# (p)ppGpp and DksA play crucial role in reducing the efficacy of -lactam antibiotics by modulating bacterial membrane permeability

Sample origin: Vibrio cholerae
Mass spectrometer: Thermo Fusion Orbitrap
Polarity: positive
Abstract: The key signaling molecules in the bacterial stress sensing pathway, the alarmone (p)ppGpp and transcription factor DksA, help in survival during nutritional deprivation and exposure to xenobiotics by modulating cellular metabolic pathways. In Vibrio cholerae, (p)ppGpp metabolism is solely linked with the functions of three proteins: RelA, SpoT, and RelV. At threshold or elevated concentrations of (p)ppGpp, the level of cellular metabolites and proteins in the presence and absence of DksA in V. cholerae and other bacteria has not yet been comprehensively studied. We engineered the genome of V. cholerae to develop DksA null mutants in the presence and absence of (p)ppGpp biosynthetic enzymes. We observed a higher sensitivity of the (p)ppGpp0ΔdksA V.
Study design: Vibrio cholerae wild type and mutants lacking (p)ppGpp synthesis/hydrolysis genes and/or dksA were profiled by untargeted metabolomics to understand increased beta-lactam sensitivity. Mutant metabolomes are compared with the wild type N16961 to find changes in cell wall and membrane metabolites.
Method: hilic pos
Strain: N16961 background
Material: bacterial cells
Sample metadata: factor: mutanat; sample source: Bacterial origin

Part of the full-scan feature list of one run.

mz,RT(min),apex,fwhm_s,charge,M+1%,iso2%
320.0393,4.72,2.4e4,25,-,-,-
285.0832,4.72,1.8e4,11,-,-,-
416.2868,4.72,1.5e4,9,-,-,-
323.0391,4.72,1.5e4,11,-,-,-
316.0889,4.72,1.3e4,25,-,-,-
315.1047,4.72,1.1e4,27,-,-,-
130.0652,4.72,9.2e3,21,-,-,-
754.0150,4.72,8.7e3,21,-,-,-
282.1813,4.72,7.5e3,11,-,-,-
331.0999,4.72,6.8e3,21,-,-,-
287.1066,4.72,6.5e3,21,-,-,-
337.0658,4.72,6.2e3,21,-,-,-
780.0305,4.72,6.2e3,18,-,-,-
567.2874,4.72,5.6e3,12,-,-,-
284.1440,4.72,5.4e3,19,-,-,-
884.1948,4.72,5.3e3,14,-,-,-
210.0118,4.72,5.2e3,21,-,-,-
344.0369,4.75,3.6e4,30,-,-,-
208.0137,4.75,2.8e4,37,-,-,-
136.1122,4.75,2.7e4,19,-,-,-
419.9668,4.75,9.1e3,32,-,-,-
814.9648,4.75,8.8e3,25,-,-,-
740.0381,4.75,7.9e3,19,-,-,-
284.0550,4.75,6.5e3,18,-,-,-
307.0783,4.75,6.2e3,23,-,-,-
146.0601,4.75,5.9e3,28,-,-,-
247.2169,4.75,5.6e3,9,-,-,-
306.2722,4.75,4.7e3,16,-,-,-
188.0706,4.78,6.1e4,32,1,12,-
159.0917,4.78,5.9e4,34,-,-,-
397.9849,4.78,3.7e4,32,-,-,-
385.3426,4.78,2.4e4,9,-,-,-
153.0408,4.78,2.3e4,27,-,-,-
203.1390,4.78,2.3e4,14,-,-,-
175.0900,4.78,1.8e4,9,-,-,-
543.8527,4.78,1.7e4,23,-,-,-
324.0592,4.78,1.6e4,30,-,-,-
192.0397,4.78,1.4e4,34,-,-,-
158.0839,4.78,1.4e4,19,-,-,-
826.9442,4.78,1.1e4,25,-,-,-
396.9908,4.78,1.1e4,28,-,-,-
824.5851,4.78,7.2e3,7,-,-,-
723.0609,4.78,6.9e3,23,-,-,-
794.9963,4.78,6.9e3,21,-,-,-
407.0326,4.78,6.8e3,23,-,-,-
288.1377,4.78,6.5e3,21,-,-,-
904.8712,4.78,6.5e3,18,-,-,-
133.0990,4.78,6.3e3,48,-,-,-
884.9026,4.78,5.5e3,16,-,-,-
647.1314,4.78,5.3e3,16,-,-,-
488.1889,4.78,5.0e3,12,-,-,-
380.0135,4.81,5.6e4,30,1,13,36
627.1285,4.81,5.1e4,27,1,29,-
184.1332,4.81,3.9e4,9,-,-,-
162.0761,4.81,3.7e4,9,-,-,-
434.3127,4.81,2.9e4,7,-,-,-
414.2154,4.81,2.8e4,7,-,-,-
529.8760,4.81,2.4e4,32,-,-,-
828.9414,4.81,1.7e4,25,1,32,-
184.0466,4.81,1.4e4,27,-,-,-
946.1971,4.81,1.3e4,19,1,38,54
312.7510,4.81,1.3e4,7,-,-,-
810.9702,4.81,1.3e4,25,-,-,-
377.2629,4.81,1.1e4,11,-,-,-
144.0656,4.81,1.0e4,12,-,-,-
338.0499,4.81,1.0e4,27,-,-,-
611.1547,4.81,9.9e3,18,-,-,-
471.9174,4.81,9.9e3,35,-,-,-
412.7965,4.81,9.8e3,12,-,-,-
416.2148,4.81,9.5e3,76,-,-,-
886.9001,4.81,9.3e3,27,-,-,-
364.0396,4.81,6.8e3,23,-,-,-
460.2693,4.81,6.8e3,14,-,-,-
960.8327,4.81,6.7e3,12,-,-,-
116.0707,4.81,6.2e3,55,-,-,-
621.1418,4.81,6.0e3,18,-,-,-
145.0761,4.81,5.0e3,21,-,-,-
433.9435,4.84,3.7e4,32,1,13,53
314.0638,4.84,1.7e4,30,-,-,-
417.9694,4.84,1.5e4,34,-,-,-
812.9675,4.84,1.4e4,25,-,-,-
615.3463,4.84,1.3e4,14,-,-,-
334.1762,4.84,1.2e4,25,-,-,-
531.8732,4.84,1.0e4,25,-,-,-
455.9433,4.84,9.5e3,39,-,-,-
741.0323,4.84,9.0e3,16,-,-,-
328.0628,4.84,9.0e3,28,-,-,-
902.8738,4.84,8.2e3,23,-,-,-
888.8973,4.84,8.0e3,21,-,-,-
332.0837,4.84,6.8e3,21,-,-,-
321.0472,4.84,6.3e3,12,-,-,-
334.0994,4.84,5.8e3,18,-,-,-
525.3886,4.84,5.5e3,7,-,-,-
889.2413,4.84,5.0e3,16,-,-,-
679.0792,4.87,7.7e4,25,1,21,43
643.1024,4.87,6.7e4,25,1,23,15
373.2024,4.87,4.1e4,32,-,-,-
753.0116,4.87,3.9e4,25,-,-,-
755.0087,4.87,3.8e4,25,1,28,30
737.0377,4.87,3.6e4,25,1,21,75
323.0521,4.87,3.2e4,30,-,-,-
663.1052,4.87,2.4e4,27,1,26,39
962.1709,4.87,1.9e4,23,1,43,56
182.1176,4.87,1.4e4,27,-,-,-
618.3249,4.87,1.2e4,21,-,-,-
850.2822,4.87,1.1e4,21,-,-,-
721.0638,4.87,1.0e4,23,-,-,-
276.1555,4.87,1.0e4,12,-,-,-
284.1565,4.87,9.3e3,23,-,-,-
194.9456,4.87,6.7e3,11,-,-,-
681.0588,4.87,5.5e3,18,-,-,-
370.1836,4.87,5.4e3,23,-,-,-
345.0401,4.87,5.0e3,19,-,-,-
307.0843,4.90,3.2e4,28,-,-,-
283.0912,4.90,2.9e4,23,-,-,-
183.0626,4.90,1.5e4,25,-,-,-
284.0392,4.90,8.8e3,23,-,-,-
830.9393,4.90,7.5e3,21,-,-,-
706.0981,4.90,7.1e3,21,-,-,-
245.1496,4.90,5.1e3,9,-,-,-
309.2465,4.90,4.6e3,27,-,-,-
300.0939,4.93,3.9e4,27,-,-,-
598.4175,4.93,3.8e4,11,1,28,-
153.0538,4.93,2.8e4,27,-,-,-
242.2843,4.93,1.7e4,82,-,-,-
482.3351,4.93,1.5e4,7,-,-,-
325.0564,4.93,1.5e4,30,-,-,-
299.1100,4.93,1.4e4,23,-,-,-
620.3997,4.93,9.4e3,9,-,-,-
156.0517,4.93,9.1e3,27,-,-,-
565.1751,4.93,7.8e3,21,-,-,-
81.0530,4.93,7.1e3,165,-,-,-
302.1500,4.93,6.8e3,11,-,-,-
506.0323,4.93,6.4e3,11,-,-,-
447.2442,4.93,5.9e3,16,-,-,-
636.3733,4.96,2.1e4,11,1,35,-
471.3178,4.96,1.9e4,9,-,-,-
288.0938,4.96,1.3e4,27,-,-,-
888.2382,4.96,1.1e4,21,-,-,-
274.2125,4.96,1.1e4,9,-,-,-
135.0302,4.96,9.7e3,25,-,-,-
282.8310,4.96,8.3e3,23,-,-,-
382.0671,4.96,8.1e3,23,-,-,-
284.1602,4.96,7.9e3,14,-,-,-
285.3758,4.96,7.3e3,23,-,-,-
276.2171,4.96,6.9e3,14,-,-,-
281.0995,4.96,6.5e3,19,-,-,-
655.2907,4.96,5.8e3,11,-,-,-
189.0870,4.99,4.8e4,9,-,-,-
889.1530,4.99,2.7e4,7,1,31,-
211.0689,4.99,2.3e4,9,-,-,-
886.5244,4.99,2.0e4,16,1,49,-
552.1314,4.99,1.3e4,9,-,-,-
443.7659,4.99,1.2e4,16,2,42,-
851.1967,4.99,1.1e4,7,-,-,-
194.1652,4.99,1.1e4,27,-,-,-
963.0857,4.99,9.9e3,9,-,-,-
130.0499,4.99,9.5e3,7,-,-,-
730.1670,4.99,6.8e3,9,-,-,-
276.2536,4.99,6.3e3,75,-,-,-
255.2431,4.99,6.1e3,41,-,-,-
274.2741,5.02,3.4e4,11,-,-,-
606.0613,5.02,3.3e4,9,1,22,21
590.0874,5.02,2.6e4,9,-,-,-
453.1675,5.02,2.3e4,18,-,-,-
98.9843,5.02,1.8e4,11,-,-,-
173.0210,5.02,1.6e4,11,-,-,-
346.2225,5.02,1.6e4,11,-,-,-
679.9941,5.02,1.4e4,7,-,-,-
553.0464,5.02,1.3e4,9,-,-,-
644.0174,5.02,1.2e4,7,-,-,-
664.0201,5.02,9.9e3,7,-,-,-
374.2041,5.02,9.6e3,20,-,-,-
628.0434,5.02,7.5e3,7,-,-,-
425.2760,5.02,6.0e3,39,-,-,-
607.9490,5.05,7.5e4,9,1,46,-
570.9169,5.05,6.9e4,9,-,-,-
269.0397,5.05,5.0e4,11,-,-,-
306.9956,5.05,4.9e4,11,-,-,-
588.9275,5.05,4.0e4,11,-,-,-
184.1332,5.05,3.9e4,7,-,-,-
602.9436,5.05,2.7e4,7,-,-,-
378.1525,5.05,2.4e4,9,-,-,-
611.9431,5.05,2.2e4,7,-,-,-
569.0200,5.05,2.2e4,9,-,-,-
582.9384,5.05,2.1e4,5,-,-,-
247.0938,5.05,1.6e4,43,-,-,-
469.3386,5.05,1.5e4,11,2,57,-
606.9759,5.05,1.3e4,7,-,-,-
583.9496,5.05,1.2e4,12,-,-,-
626.9437,5.05,1.1e4,9,-,-,-
603.8086,5.05,1.1e4,14,-,-,-
221.1698,5.05,1.0e4,23,-,-,-
453.3437,5.05,9.0e3,14,-,-,-
560.9331,5.05,8.8e3,16,-,-,-
184.1444,5.05,8.1e3,85,-,-,-
753.9262,5.05,6.9e3,7,-,-,-
295.2128,5.05,6.9e3,20,-,-,-
268.1041,5.08,4.4e4,20,1,14,-
396.9022,5.08,2.9e4,9,-,-,-
